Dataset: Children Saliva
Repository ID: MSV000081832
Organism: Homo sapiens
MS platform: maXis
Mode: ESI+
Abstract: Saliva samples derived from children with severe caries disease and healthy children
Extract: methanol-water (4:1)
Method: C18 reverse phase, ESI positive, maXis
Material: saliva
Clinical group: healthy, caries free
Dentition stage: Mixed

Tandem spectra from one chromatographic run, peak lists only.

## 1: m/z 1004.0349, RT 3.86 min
256.1111 15
269.0057 20
277.1139 17
299.9655 14
355.2528 11
462.2281 10
514.9000 5
518.8378 13
528.9501 12
772.8572 11
821.0933 11
828.7639 8
830.8835 18
888.1124 5
892.9333 8
904.8757 12
910.8049 8
943.9881 100
944.5348 7
944.9989 29
946.9844 12
958.0271 14

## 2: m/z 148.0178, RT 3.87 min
120.0820 20
129.0536 4
130.0088 100
138.9509 17

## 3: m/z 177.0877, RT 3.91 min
133.9865 10
134.8864 13
158.0024 22
177.0904 100

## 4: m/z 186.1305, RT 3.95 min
95.0125 14
98.9875 11
99.9663 10
115.0590 9
123.1189 13
127.0915 67
130.0890 16
140.0898 15
145.1044 63
146.1071 26
147.0990 15
162.9684 17
163.0834 9
163.1147 100
163.9405 12
164.1097 10
181.1225 5
181.9484 11
186.1287 86

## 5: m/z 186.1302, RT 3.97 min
75.0334 7
84.9601 5
103.0576 6
126.9714 7
127.0940 39
127.1154 4
128.9529 4
145.1032 35
154.9924 7
160.1176 5
162.0736 4
162.9189 4
163.0044 4
163.1138 100
164.1172 16
168.1086 4
168.1552 6
169.1235 5
175.9220 5
181.1318 13
181.1509 4
186.1293 57

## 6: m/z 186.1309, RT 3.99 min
75.0260 7
99.0632 8
119.9746 6
125.0519 9
130.0699 8
140.9962 9
142.0836 9
143.9976 7
144.9538 9
145.1038 34
146.0209 8
146.1056 9
161.1068 9
161.9662 7
163.1152 100
164.1177 5
180.0115 5
181.1283 5
182.1247 8

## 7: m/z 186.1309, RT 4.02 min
98.1125 13
114.9718 10
115.0757 21
116.9722 14
125.1307 17
127.0940 20
145.1023 38
146.1037 10
161.9436 12
161.9696 7
162.0996 9
162.9969 14
163.1133 100
169.1234 21
186.1288 51

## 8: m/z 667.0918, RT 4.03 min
214.9944 10
259.8734 8
290.9193 10
333.0009 10
342.8040 8
348.0433 7
385.2375 13
396.8165 8
455.9920 13
486.9874 7
492.7082 7
527.0215 8
539.9961 8
562.9142 14
590.7723 7
601.8134 9
606.7964 10
614.1922 9
621.2194 10
622.0314 100
623.0264 20
629.1835 8

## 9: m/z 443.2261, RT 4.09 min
177.0734 20
187.0350 35
205.0738 43
213.0735 20
240.0177 17
253.1359 4
283.1592 20
289.8500 11
366.6816 40
381.1479 19
381.2041 34
384.2083 14
404.9088 20
405.1054 17
407.3154 17
413.0152 7
421.0028 24
425.3024 15
426.3089 19
443.2265 100

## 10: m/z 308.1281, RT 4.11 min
107.0759 19
137.0573 19
157.1098 10
169.0380 15
178.0329 16
179.1054 100
180.1107 16
205.1072 15
252.0567 11
274.2141 12
288.0775 23

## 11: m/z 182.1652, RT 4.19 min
97.9678 21
118.9430 16
122.0619 21
130.9648 24
131.9700 17
137.9606 12
138.1259 16
140.9668 14
141.9561 100
159.9662 16
172.0387 17
182.1673 55

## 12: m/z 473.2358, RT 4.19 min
171.1026 14
172.0658 8
177.0897 11
201.0865 12
221.1065 11
235.0412 9
277.1765 11
283.0278 5
283.9896 18
291.1574 4
303.1598 12
317.1760 11
325.0296 8
364.9889 11
383.2504 11
384.0302 5
390.9434 7
414.2169 12
429.2354 8
443.2192 9
458.1427 9
473.2358 100

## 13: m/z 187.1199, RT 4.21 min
114.1339 18
127.0925 61
128.1151 31
163.1223 7
165.9828 3
187.1184 100

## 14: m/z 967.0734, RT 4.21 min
179.1016 4
190.0545 3
256.1203 3
321.9271 4
359.9465 4
505.9390 3
565.9586 5
662.1094 3
677.9639 8
789.9832 10
840.4001 3
922.0063 100
923.0165 22
924.0230 4

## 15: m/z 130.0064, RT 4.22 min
89.0080 31
113.0610 30
130.0099 100

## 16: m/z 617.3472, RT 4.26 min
165.0895 57
177.0882 33
195.0973 57
197.1007 6
207.0999 58
208.0961 7
224.9223 8
253.1371 7
269.1352 6
271.1512 19
283.1490 40
284.1566 10
289.1567 7
301.1597 9
315.1841 17
359.2046 28
362.0105 7
541.9374 7
553.3433 6
585.3188 100
586.3223 31
587.3129 6

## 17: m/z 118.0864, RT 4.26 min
78.9553 11
91.0508 9
118.0840 100

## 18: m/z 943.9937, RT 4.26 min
243.1052 11
367.1074 9
368.0110 8
375.9716 5
437.0582 7
489.7355 7
492.7449 12
509.5064 5
516.7280 6
528.0899 4
614.3685 6
709.5952 6
798.7452 9
807.1814 11
809.1345 4
833.0404 11
863.7873 5
905.3680 6
906.9581 10
908.4418 7
921.9980 4
943.9975 100

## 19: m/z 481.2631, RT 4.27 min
177.0864 37
178.0864 8
207.1002 77
208.0990 18
253.1428 30
259.0667 12
267.1186 32
267.1584 7
283.1514 39
295.2369 6
329.1931 15
344.1904 8
349.1297 11
359.2044 100
365.9955 14
377.2183 12
389.2120 9
402.2559 6
436.5043 12
465.1598 8
465.8774 7
475.6549 6

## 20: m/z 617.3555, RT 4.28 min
165.0878 32
177.0880 66
195.0993 17
207.1021 19
239.1246 11
271.1492 30
283.1487 61
284.1632 15
315.1745 16
359.2049 33
477.2503 10
519.0763 12
521.2437 11
523.0489 13
553.3085 15
554.0276 9
557.1599 9
571.3328 9
582.9509 12
585.3284 100
586.3311 23
587.3187 13

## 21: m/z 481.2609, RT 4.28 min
177.0861 100
185.9903 13
207.0980 70
208.1000 9
223.0995 9
224.1404 20
253.1380 28
261.0270 15
283.1517 39
283.2019 10
306.1848 15
343.1687 9
359.2020 48
360.2044 12
361.1642 10
389.2177 26
404.2812 12
407.2249 10
417.1519 12
421.9026 12
437.8600 14
452.1832 11

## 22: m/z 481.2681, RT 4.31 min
177.0907 21
207.0967 24
208.0924 15
233.1829 9
253.1407 9
261.1472 12
264.1075 12
270.1443 9
283.1517 63
288.9343 12
314.0506 10
315.0143 11
323.0482 10
329.2042 7
330.1637 9
359.2026 100
371.7650 9
377.2179 8
401.0349 8
417.0473 10
423.2002 8
424.1285 11

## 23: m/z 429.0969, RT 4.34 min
122.0749 24
136.0758 18
139.0197 27
167.0143 46
168.0183 16
207.1063 21
226.0533 21
240.9488 13
244.0641 32
262.0662 16
267.1612 16
348.9131 22
350.0500 17
353.9890 16
357.1786 16
367.0874 20
390.1110 12
398.9877 17
403.8042 16
405.0710 13
406.8726 14
429.0926 100

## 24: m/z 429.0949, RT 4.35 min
144.9874 6
167.0152 30
193.0998 7
209.1061 5
226.0420 13
244.0625 11
293.1532 5
315.2004 7
320.1642 5
345.0751 7
352.9017 7
367.0818 4
368.0598 7
368.0854 4
368.2557 6
369.0397 9
369.2378 5
387.1830 5
393.0056 4
409.0926 4
413.3774 4
429.0943 100

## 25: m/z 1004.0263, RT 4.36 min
248.9438 18
298.9297 17
496.8364 10
566.7787 23
670.9387 15
693.0020 19
905.8090 16
943.9309 9
944.0123 100
945.0127 25
945.9860 16
947.2601 8
955.8719 18
960.6591 9

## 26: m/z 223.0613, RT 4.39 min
85.0621 7
140.9870 25
141.9577 22
168.0367 22
181.0067 23
182.9603 19
188.0076 14
200.9704 30
201.0024 21
201.1227 25
207.0405 11
209.0090 46
210.0188 36
223.0611 100

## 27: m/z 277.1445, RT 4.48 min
178.0907 35
195.0963 43
198.9281 100
219.0956 50
224.9186 46
248.1023 48
251.2727 11
257.9688 65

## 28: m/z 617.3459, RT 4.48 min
195.0969 40
207.0906 35
224.1378 20
237.1033 19
238.1028 21
265.8320 29
269.1334 26
271.1417 36
283.1493 59
285.1620 29
301.1504 38
301.2222 28
311.9459 21
313.1587 100
314.1640 21
323.8275 22
409.9252 28
430.1443 39
480.2644 20
509.2776 40
510.2815 37
553.2907 26

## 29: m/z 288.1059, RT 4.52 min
117.0691 3
166.0352 6
167.0188 13
168.0188 6
169.1207 9
184.0461 15
187.1107 4
204.1413 10
207.8801 5
208.0471 8
243.2202 8
247.1765 7
249.7707 2
268.1053 7
268.3037 3
269.1026 7
270.0883 2
286.1091 11
286.2326 6
288.1053 100

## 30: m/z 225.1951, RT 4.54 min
150.0266 15
179.1099 11
200.9749 14
201.9755 14
225.1989 100

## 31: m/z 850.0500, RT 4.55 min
198.0210 13
227.9249 20
228.1272 22
254.9440 11
325.9382 10
358.9321 13
418.9348 15
461.7841 11
481.8199 10
500.9233 15
521.8244 11
570.8953 12
677.9713 13
695.9891 9
711.1921 12
782.1796 11
802.0699 16
808.0069 100
808.9898 18
810.6430 10
812.1742 10
850.0541 46

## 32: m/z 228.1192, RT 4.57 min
115.0762 22
169.0828 38
185.1088 28
195.1003 38
209.1544 9
226.1244 26
228.1213 100

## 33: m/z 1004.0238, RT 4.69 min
216.0475 20
265.8211 28
332.8445 16
349.1901 18
440.8937 17
442.8714 18
559.7880 16
617.9459 17
692.5746 21
694.1467 12
739.2689 12
792.8820 13
824.7447 13
852.9282 17
897.7554 12
910.2330 12
913.2305 24
938.5294 17
944.0004 100
944.9880 24
949.0561 16
991.0793 21

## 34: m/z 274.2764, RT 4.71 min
122.0180 66
138.1316 54
217.0283 61
244.9740 100
251.0904 28
255.1523 53
255.2503 68
256.1577 10
256.2599 45

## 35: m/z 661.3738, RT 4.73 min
163.0735 78
177.0882 94
207.0949 45
208.0991 49
209.1195 16
239.1228 62
253.1344 27
283.1519 72
297.1761 12
315.1806 31
333.2169 14
359.2015 40
409.1601 15
431.7505 16
543.0118 14
552.8613 16
597.3210 100
598.3220 31
618.9937 13
629.3421 95
630.3458 62
630.4079 20

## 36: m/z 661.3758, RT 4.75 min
163.0689 41
164.0763 21
177.0878 24
207.1001 54
237.1181 10
239.1242 54
244.9521 13
267.1563 11
271.1578 13
283.1489 30
284.1504 14
315.1701 33
329.1920 12
359.2107 32
360.2095 19
473.7971 10
476.1055 10
510.0760 11
551.2820 10
597.3231 63
629.3522 100
630.3480 42

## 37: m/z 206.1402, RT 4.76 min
102.0581 100
164.0829 89
170.1215 92

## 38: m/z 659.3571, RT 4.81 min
177.0903 100
178.0806 20
207.0989 47
283.1508 21
285.1549 16
315.1757 20
340.8494 15
359.1804 17
359.2040 12
372.8431 25
385.0439 17
400.9907 11
403.2101 25
403.9734 12
445.2251 16
522.2591 14
551.2814 21
567.1709 16
577.8958 11
599.1022 14
608.0130 16
627.3391 20

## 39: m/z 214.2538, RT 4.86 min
123.0795 75
144.9973 65
163.1099 85
169.0060 84
173.8926 38
179.0841 93
191.9614 81
195.8754 100

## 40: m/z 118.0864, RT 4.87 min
118.0853 100

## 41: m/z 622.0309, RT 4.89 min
206.9637 4
227.9286 5
249.9890 6
269.9351 7
272.9343 7
290.9292 13
295.0374 6
331.9577 7
333.1994 5
333.9232 4
349.9639 4
354.0199 4
361.7790 4
369.0988 4
373.9653 6
411.8425 4
415.9767 5
477.9913 7
540.0078 8
542.0103 4
558.1179 4
622.0289 100

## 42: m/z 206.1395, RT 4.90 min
169.9999 7
184.9745 3
188.1311 14
206.1355 100

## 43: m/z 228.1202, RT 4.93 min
138.9715 24
163.0402 19
163.9416 13
187.1008 19
208.0751 5
208.1105 68
208.9013 3
217.1137 100

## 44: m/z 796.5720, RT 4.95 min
376.2606 100
377.2634 22
421.3186 86
422.3200 25
423.3256 3

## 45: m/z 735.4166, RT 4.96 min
165.1286 16
177.0872 50
207.0986 100
253.1529 16
283.1183 11
283.1526 72
284.1566 25
325.0426 13
329.1944 35
330.1988 11
359.2021 59
360.2124 16
363.2936 19
369.2455 11
377.2241 12
398.2486 21
430.2909 15
522.2758 17
552.2778 11
629.3549 11
673.3710 29
674.3865 13

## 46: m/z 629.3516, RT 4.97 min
136.0082 10
177.0869 44
207.0969 100
209.7532 7
283.1498 76
284.1488 19
285.1500 7
290.0848 8
300.1407 9
315.1753 50
316.1847 21
356.1444 6
380.9637 9
398.2424 16
399.2368 13
401.4405 8
453.2014 13
454.0201 10
484.0734 9
562.0588 7
577.8795 8
627.0516 7

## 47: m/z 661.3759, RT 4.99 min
177.0884 24
207.0978 31
208.1015 5
253.1417 3
283.1507 99
284.1551 12
301.1661 5
315.1770 100
316.1758 17
629.3607 8

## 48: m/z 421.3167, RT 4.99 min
130.0636 9
141.0874 7
178.0725 8
187.0346 4
209.1416 4
253.8919 5
294.1885 4
335.1696 5
348.1297 3
357.2088 4
360.8839 5
375.1729 3
376.2572 100
376.4611 4
377.2619 19
378.2624 8
400.1711 5
419.2285 6
421.3181 62

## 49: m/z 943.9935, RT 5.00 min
219.0212 28
293.1394 31
359.1999 9
501.9458 10
532.9494 12
602.0814 29
622.0236 24
640.1197 14
652.3209 8
683.7151 7
686.8590 14
742.0964 20
819.8506 14
847.9673 9
874.8702 23
898.9718 11
928.4003 16
943.9935 100

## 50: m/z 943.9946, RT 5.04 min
208.0934 17
283.1804 14
301.9359 16
358.8624 19
391.2076 11
502.1871 26
539.2837 15
580.6176 12
591.1220 17
611.1918 26
679.0805 16
687.4283 15
729.6500 13
731.9904 12
759.3884 13
763.9372 15
777.1572 17
815.3710 16
846.1794 16
851.0390 13
936.5225 23
943.9877 100

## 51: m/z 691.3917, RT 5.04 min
163.0668 11
177.0891 100
207.0946 72
253.1402 13
283.1470 78
284.1605 30
285.1480 11
309.2176 12
315.1857 26
316.1843 19
318.9380 15
329.2015 10
345.1830 65
346.1885 11
359.2109 18
380.2005 10
520.9975 10
595.1071 17
597.3274 12
600.2503 9
627.3475 21
659.3657 32

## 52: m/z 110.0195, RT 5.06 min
77.9967 74
87.0020 62
110.0190 100

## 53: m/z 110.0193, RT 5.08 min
87.0010 7
89.5066 12
97.5132 5
98.5121 100
98.6358 4
98.8451 4
99.0133 7
99.5154 7

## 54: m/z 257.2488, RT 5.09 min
89.0325 6
175.1123 5
196.1349 31
198.1826 15
201.9957 54
207.0951 6
214.0108 26
223.1505 25
223.2033 20
234.9538 30
237.1696 26
239.1967 33
257.2491 100

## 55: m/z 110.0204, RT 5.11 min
87.0050 44
90.9462 23
99.0132 100
110.0177 100

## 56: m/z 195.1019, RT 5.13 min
95.0489 78
135.0470 87
167.0670 100

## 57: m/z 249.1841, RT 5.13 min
99.0443 9
191.0687 6
206.9308 9
209.1115 7
209.1604 6
225.9816 3
249.1811 100

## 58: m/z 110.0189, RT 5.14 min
82.9969 45
87.0026 74
90.0077 55
96.9513 6
99.0131 41
102.0145 44
110.0208 100

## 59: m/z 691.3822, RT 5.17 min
166.0018 4
177.0888 15
207.1002 6
208.1006 3
277.9911 3
283.1452 3
283.1698 3
297.9175 3
307.1636 4
345.1835 4
345.2132 3
437.1935 100
438.1969 15
439.1928 5
445.2248 3
489.1297 4
629.3583 7
659.3594 4
673.3791 5

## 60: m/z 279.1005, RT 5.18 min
123.1146 8
135.0775 9
143.0457 6
157.0372 8
236.2269 5
245.1535 5
279.0991 100
